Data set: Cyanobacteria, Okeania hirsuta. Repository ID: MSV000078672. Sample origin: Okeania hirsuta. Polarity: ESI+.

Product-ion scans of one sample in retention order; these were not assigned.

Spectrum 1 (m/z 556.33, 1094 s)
424.328	53
484.224	271
485.353	61
492.248	61
496.215	42
520.253	999
521.375	192
538.337	57

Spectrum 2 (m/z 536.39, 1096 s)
261.110	284
280.222	219
424.370	302
434.462	456
462.150	807
480.330	459
486.283	174
498.396	301
508.335	570
518.019	999

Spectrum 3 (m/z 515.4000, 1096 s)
185.013	109
203.056	211
259.103	213
380.115	96
381.221	66
402.311	47
408.070	89
446.919	68
482.168	577
483.097	999

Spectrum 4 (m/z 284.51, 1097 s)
87.893	999
102.040	207
183.942	36
185.166	74
213.196	30
213.999	47
240.112	74
247.090	40
247.794	32

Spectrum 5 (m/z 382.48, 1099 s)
171.888	999
174.062	181
197.912	336
214.240	276
234.082	251
282.922	228
290.193	117
313.983	177
355.149	150
358.733	124

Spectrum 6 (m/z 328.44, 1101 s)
102.948	79
104.932	826
120.047	126
122.033	999
189.031	389
189.969	78
204.130	118
207.091	151
232.166	106
270.278	75

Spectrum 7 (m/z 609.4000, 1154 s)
515.458	41
531.326	221
532.416	77
549.248	31
559.348	98
560.312	31
563.379	44
577.295	73
591.242	999
592.347	301

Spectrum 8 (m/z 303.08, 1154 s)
108.996	64
123.073	76
161.199	52
179.020	97
193.007	70
201.211	77
246.946	148
257.220	999
267.160	139
285.241	373

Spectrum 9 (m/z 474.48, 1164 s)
167.970	58
172.793	71
214.080	71
307.141	154
339.310	53
405.700	36
438.423	999
442.314	558
443.117	60
456.433	606

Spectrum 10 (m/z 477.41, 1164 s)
191.858	74
245.163	68
306.266	101
308.379	81
414.224	130
439.380	999
440.513	167
445.357	360
450.445	95
459.230	474

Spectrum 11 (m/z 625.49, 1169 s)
521.398	293
537.655	210
538.435	976
539.396	326
565.303	534
566.305	292
581.365	496
582.430	161
607.349	999
608.480	295

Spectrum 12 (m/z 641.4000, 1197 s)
221.122	148
377.283	103
433.303	71
483.463	106
548.758	81
549.480	999
563.380	240
581.473	158
622.375	155
623.435	404

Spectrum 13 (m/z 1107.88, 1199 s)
551.394	207
779.619	999
780.584	351
795.547	103
797.615	79
879.622	340
880.677	142
1009.673	67
1089.629	122
1090.717	73

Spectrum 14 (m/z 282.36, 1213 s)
133.916	999
135.010	89
170.123	63
210.062	167
211.096	271
212.192	39

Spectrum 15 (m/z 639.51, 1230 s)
521.416	80
565.371	136
566.361	81
579.636	67
580.338	411
581.361	143
607.329	999
608.407	278

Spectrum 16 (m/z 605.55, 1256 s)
500.477	122
501.393	293
502.427	114
527.219	116
529.322	999
530.351	309
545.483	172
546.351	137
561.383	127
587.241	135

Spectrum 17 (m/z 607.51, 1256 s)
279.175	40
315.267	123
503.527	30
531.378	137
532.472	31
547.536	47
571.412	999
589.512	36

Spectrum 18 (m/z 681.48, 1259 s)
449.137	154
509.321	216
527.358	999
528.352	207
589.469	268
603.400	636
604.500	115
621.477	377
663.425	849
664.567	207

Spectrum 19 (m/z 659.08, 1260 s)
339.193	106
357.322	384
390.317	108
427.225	107
433.276	133
567.443	194
591.534	108
626.252	107
640.286	285
641.420	999

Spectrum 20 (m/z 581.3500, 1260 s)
263.107	253
277.246	283
317.264	223
329.373	262
355.258	647
383.363	492
425.401	204
525.374	340
562.907	588
563.585	999
